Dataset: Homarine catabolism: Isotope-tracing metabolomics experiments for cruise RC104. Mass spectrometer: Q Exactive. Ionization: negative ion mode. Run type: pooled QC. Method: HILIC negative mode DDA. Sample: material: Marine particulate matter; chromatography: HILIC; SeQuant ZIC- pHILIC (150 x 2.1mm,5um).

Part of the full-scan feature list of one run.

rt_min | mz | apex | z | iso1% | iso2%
7.01 | 117.0544 | 2.6e4 | - | - | -
7.01 | 199.0094 | 2.4e4 | - | - | -
7.01 | 96.0077 | 2.1e4 | - | - | -
7.01 | 61.0255 | 1.6e4 | - | - | -
7.04 | 95.9842 | 1.4e4 | - | - | -
7.06 | 167.0566 | 4.0e4 | - | - | -
7.06 | 169.0972 | 3.2e4 | - | - | -
7.06 | 61.9981 | 2.5e4 | - | - | -
7.06 | 115.0056 | 1.3e4 | - | - | -
7.08 | 157.0147 | 8.0e4 | 1 | 17 | -
7.08 | 105.9346 | 3.7e4 | - | - | -
7.08 | 125.8990 | 2.6e4 | - | - | -
7.08 | 244.9053 | 1.6e4 | - | - | -
7.10 | 211.2789 | 5.1e4 | - | - | -
7.10 | 272.0183 | 1.5e4 | - | - | -
7.12 | 246.9293 | 2.8e4 | - | - | -
7.12 | 206.0460 | 2.4e4 | - | - | -
7.12 | 334.8958 | 1.4e4 | - | - | -
7.14 | 133.0506 | 2.2e4 | - | - | -
7.17 | 61.0166 | 7.2e4 | - | - | -
7.19 | 159.0764 | 2.3e4 | - | - | -
7.21 | 61.0364 | 2.1e4 | - | - | -
7.21 | 211.0663 | 1.3e4 | - | - | -
7.26 | 61.0166 | 9.6e4 | - | - | -
7.26 | 143.0702 | 1.3e4 | - | - | -
7.26 | 142.9620 | 1.3e4 | - | - | -
7.28 | 222.9141 | 1.8e4 | - | - | -
7.28 | 305.1115 | 1.2e4 | - | - | -
7.30 | 157.0147 | 8.0e4 | - | - | -
7.30 | 61.0361 | 4.1e4 | - | - | -
7.32 | 118.9407 | 2.4e4 | - | - | -
7.32 | 212.1104 | 1.2e4 | - | - | -
7.34 | 212.1321 | 2.9e4 | - | - | -
7.34 | 182.0483 | 1.6e4 | - | - | -
7.36 | 212.8760 | 1.7e4 | - | - | -
7.36 | 116.0340 | 1.5e4 | - | - | -
7.38 | 61.0165 | 6.2e4 | - | - | -
7.41 | 134.0347 | 4.1e4 | - | - | -
7.41 | 131.0351 | 2.4e4 | - | - | -
7.41 | 95.9843 | 1.2e4 | - | - | -
7.43 | 145.0507 | 9.1e4 | - | - | -
7.43 | 136.0504 | 5.1e4 | - | - | -
7.43 | 110.0346 | 4.9e4 | - | - | -
7.43 | 148.0505 | 4.4e4 | - | - | -
7.43 | 107.0238 | 3.9e4 | - | - | -
7.43 | 111.0550 | 3.8e4 | - | - | -
7.43 | 138.0661 | 3.7e4 | - | - | -
7.43 | 99.0186 | 3.6e4 | - | - | -
7.43 | 95.0237 | 3.3e4 | - | - | -
7.47 | 155.0815 | 3.1e4 | - | - | -
7.47 | 235.9531 | 2.3e4 | - | - | -
7.47 | 312.9012 | 1.5e4 | - | - | -
7.49 | 160.0604 | 4.5e4 | - | - | -
7.49 | 114.9337 | 1.5e4 | - | - | -
7.49 | 134.8649 | 1.3e4 | - | - | -
7.51 | 186.9650 | 2.4e4 | - | - | -
7.54 | 211.2791 | 4.5e4 | - | - | -
7.54 | 212.2360 | 3.4e4 | - | - | -
7.54 | 190.0088 | 2.4e4 | - | - | -
7.54 | 84.9893 | 1.3e4 | - | - | -
7.56 | 144.9565 | 2.1e4 | - | - | -
7.56 | 102.9874 | 1.9e4 | - | - | -
7.56 | 139.0153 | 1.6e4 | - | - | -
7.56 | 91.0387 | 1.6e4 | - | - | -
7.58 | 92.0240 | 9.0e4 | - | - | -
7.58 | 120.0554 | 7.0e4 | - | - | -
7.58 | 65.0132 | 5.3e4 | - | - | -
7.58 | 133.0508 | 5.1e4 | - | - | -
7.58 | 68.0128 | 4.8e4 | - | - | -
7.58 | 111.0551 | 4.4e4 | - | - | -
7.58 | 122.0347 | 3.8e4 | - | - | -
7.58 | 163.0614 | 3.7e4 | - | - | -
7.58 | 121.0282 | 3.6e4 | - | - | -
7.58 | 131.0351 | 3.0e4 | - | - | -
7.58 | 134.0711 | 2.8e4 | - | - | -
7.58 | 74.0234 | 1.6e4 | - | - | -
7.58 | 127.0501 | 1.2e4 | - | - | -
7.58 | 198.0778 | 1.2e4 | - | - | -
7.60 | 129.0181 | 2.8e4 | - | - | -
7.60 | 105.9881 | 2.6e4 | - | - | -
7.60 | 122.9745 | 1.7e4 | - | - | -
7.60 | 164.9703 | 1.7e4 | - | - | -
7.60 | 104.9267 | 1.4e4 | - | - | -
7.62 | 125.9895 | 1.9e4 | - | - | -
7.62 | 134.0478 | 1.9e4 | - | - | -
7.62 | 129.0311 | 1.9e4 | - | - | -
7.62 | 212.1220 | 1.8e4 | - | - | -
7.62 | 252.9372 | 1.8e4 | - | - | -
7.64 | 161.0444 | 5.7e4 | - | - | -
7.64 | 146.9722 | 4.6e4 | - | - | -
7.64 | 209.9681 | 4.2e4 | - | - | -
7.64 | 79.9560 | 2.6e4 | - | - | -
7.64 | 106.9795 | 2.5e4 | - | - | -
7.66 | 204.9631 | 1.6e4 | - | - | -
7.69 | 121.0507 | 4.1e4 | - | - | -
7.69 | 150.0161 | 3.8e4 | - | - | -
7.69 | 121.0281 | 3.0e4 | - | - | -
7.69 | 147.0664 | 2.7e4 | - | - | -
7.69 | 177.0772 | 1.8e4 | - | - | -
7.69 | 109.0282 | 1.5e4 | - | - | -
